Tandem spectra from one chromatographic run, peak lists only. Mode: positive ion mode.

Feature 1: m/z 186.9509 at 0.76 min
strong (>30%): 101.9636 119.9769 142.9893 145.9283 145.9568 163.9379 163.9660 181.9529
medium (5-30%): 114.9766 118.9828 125.9579 129.9750 141.9556 141.9816 144.9839 146.9280 165.9577 180.9823

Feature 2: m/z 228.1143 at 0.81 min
strong (>30%): 228.1179
medium (5-30%): 115.0871 146.9301 166.0998 173.1039 182.9790 186.9561 212.0344

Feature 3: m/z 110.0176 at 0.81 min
strong (>30%): 77.9990 87.0032 99.0131
medium (5-30%): 87.0369

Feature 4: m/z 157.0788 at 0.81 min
strong (>30%): 157.0824
medium (5-30%): 116.9695 141.0722
weak (<5%): 110.0694 128.9258

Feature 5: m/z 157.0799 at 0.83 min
strong (>30%): 157.0848
medium (5-30%): 156.0755 157.0546
weak (<5%): 156.1646

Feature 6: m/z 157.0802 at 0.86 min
strong (>30%): 157.0834
medium (5-30%): 106.9917 111.0448 116.0432 139.9836 141.0571
weak (<5%): 116.9774 135.0029

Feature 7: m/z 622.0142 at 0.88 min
strong (>30%): 191.9594 223.9790 225.9297 227.9287 228.1197 228.9176 246.9404 289.9382 290.9346 330.9476 331.9550 349.9677 354.9372 373.9595 455.9876 474.7997 539.9988 558.0062

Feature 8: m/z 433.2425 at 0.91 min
strong (>30%): 228.1194
medium (5-30%): 229.1289 233.1480 395.9882
weak (<5%): 208.0516 319.0563 422.0313

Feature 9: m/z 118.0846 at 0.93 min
strong (>30%): 118.0847
medium (5-30%): 76.0397 91.0566

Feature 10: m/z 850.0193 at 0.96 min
strong (>30%): 808.0049
medium (5-30%): 212.1483 226.1039 227.9294 228.1226 236.9617 254.9677 319.9362 348.9852 413.9435 433.2608 452.9476 453.9553 483.9812 621.0986 650.9486 675.9880 715.9618

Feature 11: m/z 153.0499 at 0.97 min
strong (>30%): 117.0964 124.9995 132.0525 134.0179 135.1051 137.1085

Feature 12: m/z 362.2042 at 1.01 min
strong (>30%): 228.1215
medium (5-30%): 133.0527 158.0950 163.0610 188.0741 207.8736 214.1141 228.1691 229.1257 306.0611 317.9531 319.2837

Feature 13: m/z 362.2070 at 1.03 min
strong (>30%): 228.1210 229.1234
medium (5-30%): 157.0836 198.0220 228.7466 239.1733 243.1422 288.9580 311.0459 319.2849 342.2915
weak (<5%): 226.0525

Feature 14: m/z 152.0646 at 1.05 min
strong (>30%): 152.0685
medium (5-30%): 110.0576 111.0420 122.0361 135.0972

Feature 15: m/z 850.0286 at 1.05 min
strong (>30%): 228.1202 807.9957 809.0038
medium (5-30%): 249.0544 256.1109 299.9247 357.0526 420.7824 436.9467 516.9271 536.8501 648.0710 655.9727 658.0794 675.9784 694.0074 809.9880
weak (<5%): 520.8856

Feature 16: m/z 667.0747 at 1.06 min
strong (>30%): 622.0267
medium (5-30%): 206.1024 222.8815 226.1132 227.9898 274.9316 350.9510 352.9507 406.9215 453.9934 457.9712 460.1418 461.8882 531.8907 622.7857 623.0284 624.0209 659.9499

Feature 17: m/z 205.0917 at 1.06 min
strong (>30%): 188.0706
medium (5-30%): 146.0609 159.0921 188.1269 189.0735
weak (<5%): 76.0734 170.1224 186.9560

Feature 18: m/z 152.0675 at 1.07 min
strong (>30%): 111.0453 135.1024

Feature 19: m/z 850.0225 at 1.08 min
strong (>30%): 808.0046
medium (5-30%): 229.1198 284.2058 329.9631 418.7795 435.9403 549.8994 554.0201 591.5200 601.0949 614.7971 643.9370 650.4065 694.0233 702.8300 715.9970 809.0179 816.9618

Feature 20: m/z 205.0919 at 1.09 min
strong (>30%): 188.0697
medium (5-30%): 146.0592 189.0736
weak (<5%): 118.0632 132.0768 144.0806 147.0652 159.0923 170.0587

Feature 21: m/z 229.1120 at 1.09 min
strong (>30%): 86.0983 139.0953 168.1107 183.1167 186.1152
medium (5-30%): 84.0464 97.9656 114.9722 126.0596 151.0348 212.1100

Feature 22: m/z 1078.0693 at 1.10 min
strong (>30%): 157.0811 158.0849
medium (5-30%): 226.0982 228.1179 473.9433 524.4529 596.0310 608.9632 618.0776 632.8477 806.7953 840.8782 916.6646 1055.5352
weak (<5%): 643.1054 810.2328 811.0236 1021.4911

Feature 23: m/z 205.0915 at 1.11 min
strong (>30%): 188.0703
medium (5-30%): 146.0572 170.0602 170.1203 188.1235 189.0743
weak (<5%): 76.0750 142.0632 144.0790 145.0800 145.9342 146.0934 147.0645 159.0874 174.1371 181.0900 189.1113 189.1561

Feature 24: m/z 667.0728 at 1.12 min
strong (>30%): 622.0234
medium (5-30%): 165.9423 214.9720 228.9136 265.9445 331.9515 373.9640 374.0009 415.9709 475.1352 538.0016 540.0297 561.7643 597.0212 623.0220 624.0486 641.8967 656.8064

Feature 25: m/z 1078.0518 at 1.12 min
strong (>30%): 157.0836
medium (5-30%): 158.0867 160.0760 565.7526 604.6194 640.9645 827.9184 913.0584 922.0198 944.9496
weak (<5%): 660.9797

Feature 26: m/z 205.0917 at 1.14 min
strong (>30%): 188.0711
medium (5-30%): 146.0616 147.0644 189.0768
weak (<5%): 118.0630 142.0605 144.0810 159.0831 160.0778 188.0299 188.1219

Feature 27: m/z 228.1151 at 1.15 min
strong (>30%): 124.9542 183.1110 184.9648 186.9591 188.9822 210.0505
medium (5-30%): 166.0811 184.1151

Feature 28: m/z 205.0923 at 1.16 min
strong (>30%): 188.0699
medium (5-30%): 146.0608 159.0900 188.1248 189.0758
weak (<5%): 118.0646 170.0584 171.0610 174.1062 186.9489 187.9703

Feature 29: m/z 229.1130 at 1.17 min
strong (>30%): 229.1168
medium (5-30%): 116.0686 118.0848 129.9681 145.9530 164.9220 183.1087 186.9577

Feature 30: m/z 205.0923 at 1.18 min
strong (>30%): 188.0708
medium (5-30%): 146.0585 189.0751 205.0961
weak (<5%): 76.0777 102.0591 117.0704 144.0443 144.0796 147.0651 159.0972 186.9636 188.1281 190.0926

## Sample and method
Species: Homo sapiens
Acquired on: maXis
Preparation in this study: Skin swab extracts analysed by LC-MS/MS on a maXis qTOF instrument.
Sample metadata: material: skin swab extract
Study: skin swabs
Tags: skin swabs, lesions
